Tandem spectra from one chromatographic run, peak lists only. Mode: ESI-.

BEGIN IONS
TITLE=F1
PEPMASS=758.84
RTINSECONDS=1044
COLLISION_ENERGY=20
315.89 969
356.87 424
358.06 726
358.98 454
376.91 363
384.94 454
386.90 636
389.08 726
393.02 363
395.04 303
398.96 484
404.98 303
428.94 394
446.95 636
464.90 363
466.88 575
478.95 394
480.80 454
486.84 333
491.00 575
494.93 454
500.90 999
514.92 303
516.98 303
528.94 454
530.95 545
532.86 484
546.87 424
550.96 757
564.56 303
574.87 394
576.83 545
596.85 303
718.80 636
738.80 787
758.76 454
END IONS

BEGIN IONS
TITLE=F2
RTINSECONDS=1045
662.15 999
END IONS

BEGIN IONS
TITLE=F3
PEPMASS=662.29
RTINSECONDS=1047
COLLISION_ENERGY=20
301.00 145
313.98 145
338.10 272
341.06 164
348.95 200
354.99 291
362.90 291
369.08 436
370.89 218
372.97 218
388.86 272
393.97 254
400.02 291
414.95 327
417.95 145
419.91 218
426.95 164
433.95 218
434.88 454
450.84 127
454.98 291
469.94 145
476.91 999
477.85 726
478.90 145
480.81 182
496.96 345
500.15 218
504.85 145
552.74 345
555.91 254
558.00 164
558.95 381
561.84 618
622.00 218
661.95 581
END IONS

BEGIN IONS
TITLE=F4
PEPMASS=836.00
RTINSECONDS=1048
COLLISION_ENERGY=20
337.12 203
385.92 237
396.01 102
396.90 135
419.23 34
433.95 135
437.27 660
459.80 152
493.92 169
545.88 169
547.91 51
628.99 51
631.90 135
650.94 85
749.40 254
775.84 51
797.92 152
800.39 51
815.92 169
817.82 85
835.93 999
END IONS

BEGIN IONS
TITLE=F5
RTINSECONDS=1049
456.00 999
END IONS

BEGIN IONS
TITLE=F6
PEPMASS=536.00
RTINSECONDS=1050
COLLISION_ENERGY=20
242.12 102
317.90 102
331.95 307
333.98 51
354.16 77
360.05 999
369.76 205
371.94 461
389.88 307
415.99 102
429.75 102
516.01 256
535.95 845
536.20 692
END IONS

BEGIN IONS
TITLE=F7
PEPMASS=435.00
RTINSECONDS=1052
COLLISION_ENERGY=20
113.11 44
131.01 43
141.13 33
211.04 50
217.06 40
220.96 46
250.99 41
264.94 39
270.98 73
287.02 85
291.00 104
306.96 133
311.02 215
314.93 96
322.95 49
325.00 39
326.98 82
328.97 85
331.00 179
333.13 37
335.00 125
339.04 80
346.95 73
348.94 64
350.91 90
352.77 82
354.93 126
356.90 40
366.79 52
370.91 145
374.95 242
386.95 56
394.93 156
414.90 304
416.91 212
434.91 999
END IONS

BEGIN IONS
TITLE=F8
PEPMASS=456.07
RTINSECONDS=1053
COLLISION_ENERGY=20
127.10 61
130.93 76
169.10 92
172.07 46
206.03 76
243.90 92
272.15 69
283.10 92
287.98 183
311.95 427
323.81 84
325.88 183
331.98 343
334.92 92
336.03 252
343.96 107
346.91 61
347.95 92
351.98 107
355.90 137
359.85 137
363.94 38
368.13 61
372.08 92
375.96 69
376.55 92
390.03 46
391.98 183
395.90 153
409.71 53
415.92 374
435.99 275
437.78 328
438.16 53
455.95 999
456.35 229
END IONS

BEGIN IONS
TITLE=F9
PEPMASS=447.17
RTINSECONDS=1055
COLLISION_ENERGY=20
116.99 98
169.13 67
172.11 67
213.02 62
243.02 73
255.11 93
262.97 89
274.96 87
281.01 73
283.01 173
299.03 138
302.99 342
304.95 80
316.99 67
319.06 58
322.97 331
325.45 60
337.01 113
338.96 78
340.93 93
342.93 306
346.94 122
349.03 73
354.86 58
358.98 71
361.06 100
363.00 149
366.98 173
378.97 87
382.99 78
386.94 282
402.81 73
406.94 324
426.91 355
428.90 100
446.92 999
END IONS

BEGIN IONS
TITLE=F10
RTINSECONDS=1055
501.00 999
END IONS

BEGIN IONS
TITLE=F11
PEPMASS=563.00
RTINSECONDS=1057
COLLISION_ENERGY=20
216.95 89
298.94 98
312.96 107
314.94 146
316.97 102
323.04 222
324.99 164
330.91 111
335.00 275
349.00 98
351.01 129
352.95 133
358.96 320
359.21 262
366.94 142
370.86 875
378.99 222
386.98 191
392.77 138
398.91 333
400.86 124
418.94 466
422.88 160
436.95 155
438.87 195
442.89 302
458.89 98
462.93 151
482.95 258
502.88 240
519.08 142
522.88 155
531.10 120
542.86 502
544.85 93
562.93 999
END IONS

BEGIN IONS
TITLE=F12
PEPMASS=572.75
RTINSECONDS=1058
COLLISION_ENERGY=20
304.96 216
317.03 119
325.05 124
332.95 138
338.91 115
342.99 103
344.94 117
348.92 216
353.00 140
361.00 142
362.99 161
364.98 167
366.96 159
368.97 165
370.98 134
380.94 266
384.94 185
388.94 136
398.95 109
404.92 111
408.93 181
414.99 144
424.94 117
428.94 292
430.91 128
448.87 134
452.90 200
468.95 117
472.96 169
492.82 175
508.97 124
512.85 157
532.87 192
552.91 319
554.89 115
572.88 999
END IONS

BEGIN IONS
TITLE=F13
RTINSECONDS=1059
406.00 999
END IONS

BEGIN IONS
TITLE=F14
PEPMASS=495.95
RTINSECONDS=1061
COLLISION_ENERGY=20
122.93 109
172.07 299
174.98 109
193.03 204
199.04 408
209.16 102
219.03 340
231.00 265
231.30 102
238.99 279
255.15 116
258.99 217
284.23 109
288.92 109
300.01 184
302.98 136
311.89 136
320.01 102
332.02 197
349.99 109
352.02 217
355.89 102
359.92 204
369.93 190
371.94 163
372.10 150
375.95 408
385.95 143
391.92 122
395.91 150
415.89 265
435.94 204
455.91 238
475.89 360
495.94 999
496.34 109
END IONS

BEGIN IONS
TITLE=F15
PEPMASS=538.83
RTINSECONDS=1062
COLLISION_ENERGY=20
298.95 220
301.06 88
303.13 124
311.20 132
313.10 96
314.99 120
316.93 96
319.00 112
326.97 92
331.00 76
335.00 156
342.95 76
344.95 88
347.00 156
354.89 132
362.98 108
366.99 216
374.95 300
380.93 88
390.98 240
392.94 80
394.98 152
398.91 184
408.92 152
414.90 176
416.87 80
430.89 104
434.82 124
448.83 96
458.93 288
472.92 96
478.93 204
498.92 92
518.92 519
520.90 180
538.92 999
END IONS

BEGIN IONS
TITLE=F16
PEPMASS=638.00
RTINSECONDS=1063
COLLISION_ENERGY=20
301.10 174
320.93 246
340.99 130
341.98 87
346.98 87
367.92 116
382.05 217
383.92 87
417.00 130
440.96 58
468.04 43
474.00 333
493.95 130
497.91 43
513.99 420
548.96 101
557.88 420
577.91 130
597.94 116
599.97 29
617.90 304
619.90 116
637.86 999
END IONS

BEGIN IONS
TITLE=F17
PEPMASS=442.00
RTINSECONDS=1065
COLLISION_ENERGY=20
143.01 180
156.99 117
162.99 351
165.01 153
172.14 117
181.02 81
184.96 63
186.20 54
186.98 72
203.04 67
205.10 54
208.02 63
269.90 135
274.19 45
290.02 45
298.02 50
303.92 45
309.92 122
312.02 117
315.93 63
318.10 175
337.95 77
340.20 85
342.90 54
353.95 130
357.94 95
374.23 54
377.90 95
381.92 189
397.98 108
401.92 306
405.80 112
421.91 144
422.06 117
423.92 153
441.91 999
END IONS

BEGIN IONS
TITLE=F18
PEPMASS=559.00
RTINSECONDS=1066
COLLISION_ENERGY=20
306.97 152
311.11 87
314.92 87
323.00 98
326.95 131
331.02 128
335.00 272
347.00 204
350.99 136
354.97 270
356.96 90
366.99 144
370.98 98
374.94 256
376.98 106
386.99 90
394.93 414
398.88 112
410.91 112
412.96 90
414.89 191
426.86 122
438.87 158
451.08 109
452.97 103
454.89 103
474.91 147
478.90 229
490.79 125
494.95 188
498.87 229
512.66 193
518.94 182
538.88 199
540.90 142
558.92 999
END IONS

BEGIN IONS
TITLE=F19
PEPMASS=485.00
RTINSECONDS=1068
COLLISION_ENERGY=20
292.99 117
300.99 143
302.95 68
304.95 102
307.09 113
309.02 75
310.95 57
314.96 170
316.93 136
320.95 238
335.14 196
336.94 72
338.96 57
341.00 313
343.01 90
352.90 140
356.93 181
360.95 219
364.90 87
366.97 49
370.89 185
374.88 68
376.97 151
380.91 181
382.98 53
384.92 143
388.81 430
399.00 90
400.88 128
404.95 68
413.14 75
424.93 189
444.90 245
464.95 302
466.91 264
484.88 999
END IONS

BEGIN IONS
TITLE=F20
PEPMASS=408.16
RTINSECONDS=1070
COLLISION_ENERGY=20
105.01 37
129.16 52
131.05 42
151.00 157
170.98 52
192.98 52
200.00 120
207.05 42
214.93 52
215.91 42
235.04 63
260.05 47
274.94 58
275.90 277
277.99 42
284.02 31
292.78 52
293.89 293
297.99 78
300.97 31
304.02 162
307.96 99
310.90 63
311.87 136
319.91 110
324.04 52
328.12 272
340.86 73
343.90 42
347.93 293
353.88 42
367.98 261
387.95 199
389.84 131
407.97 999
408.40 105
END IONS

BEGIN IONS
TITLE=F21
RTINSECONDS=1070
901.29 999
END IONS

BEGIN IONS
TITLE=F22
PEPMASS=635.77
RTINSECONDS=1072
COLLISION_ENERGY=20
319.00 187
322.97 458
338.94 250
346.13 291
348.01 395
359.10 916
363.04 187
367.98 208
374.00 187
379.01 146
391.94 83
397.88 104
399.99 125
401.99 166
403.98 125
407.93 166
411.91 146
421.95 375
423.96 458
426.88 42
447.98 125
452.04 62
467.90 250
471.90 166
523.99 312
525.65 562
549.88 375
551.88 229
555.95 166
581.59 312
615.87 333
617.80 291
635.85 999
636.06 229
END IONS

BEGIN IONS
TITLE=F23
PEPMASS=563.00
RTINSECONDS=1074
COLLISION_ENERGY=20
302.99 177
306.99 124
310.95 221
314.96 181
318.94 203
323.02 230
328.98 137
330.98 248
334.95 203
346.99 119
350.97 137
352.89 155
354.95 172
358.94 265
366.98 133
370.86 858
373.02 203
376.97 110
378.95 292
379.61 146
398.96 482
401.01 137
414.99 150
418.91 287
422.94 124
438.87 287
442.89 190
458.91 159
462.86 208
482.86 287
498.87 239
502.91 221
522.88 261
542.88 389
544.95 199
562.90 999
END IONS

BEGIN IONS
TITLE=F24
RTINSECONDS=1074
406.00 999
END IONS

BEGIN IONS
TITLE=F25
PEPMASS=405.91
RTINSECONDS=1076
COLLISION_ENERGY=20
119.09 63
121.07 110
129.02 157
172.16 178
186.10 110
187.10 110
189.10 110
214.16 78
225.99 73
233.05 649
233.95 42
242.00 194
250.15 47
251.99 52
257.93 73
264.10 110
281.97 131
285.05 84
290.02 84
298.04 277
299.95 89
302.01 73
306.00 84
317.91 167
319.91 392
326.04 194
341.89 214
345.96 439
359.94 52
362.25 47
365.95 565
370.18 63
377.99 99
385.92 659
387.91 220
405.94 999
END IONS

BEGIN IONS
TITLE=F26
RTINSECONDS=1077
416.50 999
452.00 666
END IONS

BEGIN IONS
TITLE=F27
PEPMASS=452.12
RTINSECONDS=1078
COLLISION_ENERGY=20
153.02 165
181.08 165
197.07 212
219.02 235
237.96 118
250.02 165
269.02 165
287.93 306
298.02 353
300.00 118
307.03 165
307.95 552
308.12 118
311.97 129
323.05 388
327.93 282
331.94 353
336.91 176
337.95 200
340.96 212
347.95 176
352.11 165
352.81 811
367.93 529
371.95 376
383.90 212
387.92 141
391.99 776
406.23 329
408.00 141
415.76 635
431.91 223
433.86 482
451.90 999
452.18 259
452.48 212
END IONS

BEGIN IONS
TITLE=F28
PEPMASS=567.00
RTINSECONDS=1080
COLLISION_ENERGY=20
299.13 180
313.00 173
314.96 180
318.96 166
322.98 166
325.10 187
338.94 194
340.97 166
351.11 180
352.95 187
354.91 201
362.94 264
374.90 166
376.90 187
379.01 326
382.98 215
386.95 208
396.85 187
398.92 229
402.90 680
406.86 187
422.87 812
442.88 208
446.89 243
458.87 187
462.92 278
466.90 257
478.97 284
480.88 173
502.91 250
506.91 194
525.46 187
526.91 264
538.72 208
546.88 333
566.89 999
END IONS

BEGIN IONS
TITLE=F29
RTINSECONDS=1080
520.50 999
END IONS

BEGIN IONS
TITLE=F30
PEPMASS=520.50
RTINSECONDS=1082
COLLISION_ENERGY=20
244.94 352
291.05 196
297.23 328
304.99 221
307.00 385
315.12 270
316.98 254
322.05 172
322.96 369
325.02 246
330.96 270
333.02 221
336.99 344
349.02 262
352.87 671
356.97 573
358.89 180
361.04 319
368.95 360
370.05 246
370.87 319
372.98 344
376.97 483
388.95 172
394.95 172
396.92 213
412.74 999
416.91 180
420.92 238
434.88 229
440.88 229
460.93 459
476.91 180
480.90 606
500.92 705
502.90 524
END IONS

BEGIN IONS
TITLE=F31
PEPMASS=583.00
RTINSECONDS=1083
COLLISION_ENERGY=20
172.10 86
299.00 86
301.03 180
302.96 172
306.97 101
323.16 108
325.04 101
329.06 101
331.20 86
344.95 86
350.94 129
352.96 129
359.00 158
368.88 101
373.08 137
378.88 129
379.05 424
390.97 223
398.99 503
400.91 144
410.91 101
418.90 323
434.80 251
438.95 323
442.90 216
458.94 251
474.96 323
477.00 93
482.85 251
496.89 172
514.90 129
522.96 151
542.81 180
555.05 129
562.91 496
582.90 999
END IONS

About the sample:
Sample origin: Mus musculus
Instrument: ABI Sciex 5500 QTrap
Preparation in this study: Lens homogenized in PBS, chloroform/methanol extraction with NaCl phase separation, dried organic phase reconstituted in chloroform/methanol; reversed-phase C18 LC, negative mode on ABI Sciex 5500 QTrap (EMS with IDA, precursor scans).
Material: embryonic eye lens
Method: precursor scan 283, negative mode, C18
Time: embryonic day 18.5
Genotype: wild type
Sample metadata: chromatography: Reversed phase; Thermo Accucore C18 (100 x 4.6mm, 2um)
Title: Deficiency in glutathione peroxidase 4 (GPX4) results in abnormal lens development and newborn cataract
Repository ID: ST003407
